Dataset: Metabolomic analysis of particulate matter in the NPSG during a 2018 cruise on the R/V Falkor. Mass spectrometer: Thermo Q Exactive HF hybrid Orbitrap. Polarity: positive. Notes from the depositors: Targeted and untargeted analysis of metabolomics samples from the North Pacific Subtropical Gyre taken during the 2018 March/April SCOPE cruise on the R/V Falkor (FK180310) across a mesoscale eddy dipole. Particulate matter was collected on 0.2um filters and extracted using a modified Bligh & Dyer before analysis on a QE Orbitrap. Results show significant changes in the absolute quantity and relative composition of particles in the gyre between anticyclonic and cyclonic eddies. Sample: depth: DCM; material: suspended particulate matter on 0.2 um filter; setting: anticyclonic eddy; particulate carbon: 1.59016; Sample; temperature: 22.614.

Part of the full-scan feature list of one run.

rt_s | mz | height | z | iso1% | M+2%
560 | 367.547 | 8.4e4 | - | - | -
560 | 711.569 | 8.2e4 | - | - | -
560 | 601.019 | 7.0e4 | - | - | -
560 | 88.087 | 6.6e4 | - | - | -
560 | 359.509 | 6.1e4 | - | - | -
560 | 153.113 | 5.7e4 | - | - | -
560 | 474.552 | 5.6e4 | - | - | -
560 | 238.984 | 5.0e4 | - | - | -
560 | 206.987 | 4.5e4 | - | - | -
561 | 417.555 | 2.2e5 | - | - | -
561 | 151.087 | 1.5e5 | - | - | -
561 | 114.103 | 1.5e5 | - | - | -
561 | 505.048 | 1.4e5 | - | - | -
561 | 185.981 | 9.4e4 | - | - | -
561 | 112.087 | 9.4e4 | - | - | -
561 | 394.048 | 7.9e4 | - | - | -
561 | 762.025 | 7.9e4 | - | - | -
561 | 76.076 | 7.7e4 | - | - | -
561 | 600.020 | 7.3e4 | - | - | -
561 | 216.086 | 5.4e4 | - | - | -
561 | 725.049 | 3.7e4 | - | - | -
562 | 183.984 | 2.3e5 | - | - | -
562 | 452.045 | 1.2e5 | - | - | -
562 | 121.076 | 7.0e4 | - | - | -
562 | 139.098 | 5.2e4 | - | - | -
562 | 234.990 | 4.9e4 | - | - | -
562 | 133.968 | 4.2e4 | - | - | -
562 | 181.986 | 2.3e5 | - | - | -
562 | 168.954 | 2.0e5 | - | - | -
562 | 86.072 | 1.5e5 | - | - | -
562 | 184.968 | 1.1e5 | - | - | -
562 | 182.971 | 8.6e4 | - | - | -
562 | 91.543 | 7.8e4 | - | - | -
562 | 217.963 | 7.1e4 | - | - | -
562 | 598.023 | 6.4e4 | - | - | -
562 | 602.017 | 5.5e4 | - | - | -
562 | 360.507 | 5.0e4 | - | - | -
562 | 817.075 | 3.7e4 | - | - | -
563 | 83.536 | 6.7e4 | - | - | -
563 | 199.005 | 5.1e4 | - | - | -
565 | 60.058 | 2.0e5 | - | - | -
565 | 301.906 | 9.3e4 | - | - | -
565 | 167.958 | 6.1e4 | - | - | -
565 | 221.957 | 6.0e4 | - | - | -
566 | 170.010 | 1.6e5 | - | - | -
566 | 174.995 | 1.1e5 | - | - | -
566 | 367.094 | 4.1e4 | - | - | -
566 | 162.015 | 3.8e4 | - | - | -
567 | 205.986 | 2.4e5 | - | - | -
567 | 168.961 | 1.5e5 | - | - | -
567 | 171.994 | 1.1e5 | - | - | -
567 | 211.984 | 9.5e4 | - | - | -
567 | 111.040 | 9.2e4 | - | - | -
567 | 236.987 | 6.6e4 | - | - | -
567 | 174.004 | 3.9e4 | - | - | -
568 | 209.987 | 1.7e5 | - | - | -
568 | 383.852 | 1.1e5 | - | - | -
568 | 275.956 | 1.1e5 | - | - | -
568 | 263.933 | 1.0e5 | - | - | -
568 | 267.927 | 9.6e4 | - | - | -
568 | 266.914 | 7.7e4 | - | - | -
568 | 279.950 | 7.1e4 | - | - | -
568 | 303.903 | 6.5e4 | - | - | -
568 | 293.931 | 6.2e4 | - | - | -
568 | 127.098 | 6.0e4 | - | - | -
568 | 264.917 | 5.3e4 | - | - | -
568 | 277.906 | 4.8e4 | - | - | -
569 | 158.981 | 2.2e5 | - | - | -
569 | 293.923 | 1.5e5 | - | - | -
569 | 200.962 | 1.1e5 | - | - | -
569 | 162.076 | 1.1e5 | - | - | -
569 | 170.958 | 9.3e4 | - | - | -
569 | 313.883 | 3.6e4 | - | - | -
570 | 115.958 | 2.7e5 | - | - | -
570 | 200.008 | 1.7e5 | - | - | -
570 | 265.930 | 1.5e5 | - | - | -
570 | 277.953 | 1.4e5 | - | - | -
570 | 385.849 | 1.1e5 | 1 | 38 | 77
570 | 117.955 | 9.1e4 | - | - | -
570 | 234.929 | 8.7e4 | - | - | -
570 | 128.983 | 7.3e4 | - | - | -
570 | 268.911 | 6.5e4 | - | - | -
570 | 157.939 | 6.2e4 | - | - | -
570 | 381.855 | 5.1e4 | - | - | -
570 | 131.107 | 3.7e4 | - | - | -
570 | 192.046 | 3.3e4 | - | - | -
571 | 288.933 | 1.4e5 | - | - | -
571 | 198.965 | 1.2e5 | - | - | -
571 | 119.988 | 7.2e4 | - | - | -
571 | 250.907 | 6.7e4 | - | - | -
571 | 299.909 | 4.8e4 | - | - | -
571 | 248.903 | 4.3e4 | - | - | -
571 | 238.924 | 4.2e4 | - | - | -
572 | 236.926 | 9.6e4 | - | - | -
572 | 296.882 | 7.8e4 | - | - | -
572 | 292.888 | 7.6e4 | - | - | -
572 | 252.904 | 7.3e4 | - | - | -
572 | 234.974 | 5.1e4 | - | - | -
572 | 163.012 | 4.7e4 | - | - | -
572 | 93.041 | 4.1e4 | - | - | -
572 | 161.033 | 3.8e4 | - | - | -
573 | 257.990 | 2.3e5 | 1 | 21 | 82
573 | 117.991 | 1.9e5 | - | - | -
573 | 216.963 | 1.7e5 | - | - | -
573 | 145.001 | 1.5e5 | - | - | -
573 | 144.004 | 1.3e5 | - | - | -
573 | 294.885 | 1.3e5 | - | - | -
573 | 101.977 | 1.1e5 | - | - | -
573 | 202.992 | 7.7e4 | - | - | -
573 | 159.936 | 5.1e4 | - | - | -
573 | 236.971 | 4.8e4 | - | - | -
573 | 185.031 | 1.9e5 | - | - | -
573 | 218.960 | 1.2e5 | - | - | -
573 | 242.987 | 1.2e5 | - | - | -
573 | 217.008 | 8.9e4 | - | - | -
573 | 234.097 | 7.0e4 | - | - | -
573 | 261.984 | 5.7e4 | - | - | -
573 | 258.985 | 4.1e4 | - | - | -
574 | 220.118 | 2.5e5 | - | - | -
574 | 214.975 | 1.2e5 | - | - | -
574 | 256.988 | 1.0e5 | - | - | -
574 | 148.043 | 8.7e4 | - | - | -
574 | 197.096 | 7.9e4 | - | - | -
574 | 157.971 | 7.5e4 | - | - | -
574 | 129.066 | 6.6e4 | - | - | -
574 | 219.005 | 6.2e4 | - | - | -
574 | 244.984 | 6.2e4 | - | - | -
574 | 286.977 | 5.8e4 | - | - | -
574 | 251.985 | 4.8e4 | - | - | -
574 | 194.078 | 4.7e4 | - | - | -
574 | 158.081 | 4.0e4 | - | - | -
575 | 110.072 | 2.0e5 | - | - | -
575 | 210.076 | 1.4e5 | - | - | -
575 | 102.128 | 1.2e5 | - | - | -
575 | 95.049 | 7.5e4 | - | - | -
575 | 140.107 | 4.2e4 | - | - | -
575 | 286.165 | 4.0e4 | - | - | -
576 | 218.139 | 2.1e5 | - | - | -
576 | 264.144 | 8.9e4 | - | - | -
576 | 167.071 | 7.5e4 | - | - | -
576 | 139.972 | 5.4e4 | - | - | -
576 | 382.130 | 4.8e4 | - | - | -
576 | 192.102 | 4.5e4 | - | - | -
576 | 165.114 | 4.3e4 | - | - | -
576 | 231.123 | 4.2e4 | - | - | -
576 | 269.175 | 3.5e4 | - | - | -
576 | 185.154 | 3.4e4 | - | - | -
577 | 501.914 | 5.0e4 | - | - | -
577 | 143.011 | 4.6e4 | - | - | -
577 | 84.056 | 4.5e4 | - | - | -
577 | 223.097 | 4.5e4 | - | - | -
577 | 226.180 | 4.3e4 | - | - | -
578 | 292.139 | 5.9e4 | - | - | -
578 | 95.049 | 5.9e4 | - | - | -
578 | 294.155 | 5.4e4 | - | - | -
578 | 83.038 | 4.9e4 | - | - | -
578 | 198.149 | 4.6e4 | - | - | -
578 | 101.985 | 3.6e4 | - | - | -
579 | 195.069 | 4.6e4 | - | - | -
579 | 176.026 | 3.8e4 | - | - | -
580 | 170.118 | 1.3e5 | - | - | -
580 | 437.997 | 9.3e4 | - | - | -
580 | 160.097 | 5.1e4 | - | - | -
580 | 279.002 | 5.0e4 | - | - | -
580 | 147.117 | 3.4e4 | - | - | -
581 | 156.077 | 1.9e5 | - | - | -
581 | 167.154 | 8.8e4 | - | - | -
581 | 108.081 | 5.4e4 | - | - | -
581 | 272.149 | 3.8e4 | - | - | -
581 | 143.107 | 3.3e4 | - | - | -
582 | 165.051 | 1.9e5 | - | - | -
582 | 200.042 | 1.6e5 | - | - | -
582 | 171.065 | 1.3e5 | - | - | -
582 | 185.026 | 8.1e4 | - | - | -
582 | 352.981 | 7.7e4 | - | - | -
582 | 188.092 | 5.4e4 | - | - | -
582 | 179.143 | 5.1e4 | - | - | -
582 | 173.993 | 4.9e4 | - | - | -
583 | 241.019 | 2.6e5 | - | - | -
583 | 314.002 | 1.8e5 | - | - | -
583 | 130.047 | 1.4e5 | - | - | -
583 | 114.111 | 5.8e4 | - | - | -
583 | 83.050 | 5.0e4 | - | - | -
583 | 414.981 | 5.0e4 | - | - | -
583 | 350.181 | 4.5e4 | - | - | -
583 | 120.066 | 1.3e5 | - | - | -
583 | 95.050 | 7.1e4 | - | - | -
583 | 318.155 | 3.6e4 | - | - | -
584 | 396.970 | 1.0e5 | - | - | -
584 | 308.991 | 6.9e4 | - | - | -
584 | 148.106 | 6.8e4 | - | - | -
584 | 241.107 | 6.3e4 | - | - | -
584 | 214.107 | 6.2e4 | - | - | -
584 | 189.076 | 5.4e4 | - | - | -
584 | 119.069 | 5.0e4 | - | - | -
584 | 137.060 | 4.9e4 | - | - | -
584 | 325.202 | 4.4e4 | - | - | -
584 | 318.112 | 4.1e4 | - | - | -
584 | 165.128 | 3.9e4 | - | - | -
584 | 113.097 | 3.9e4 | - | - | -
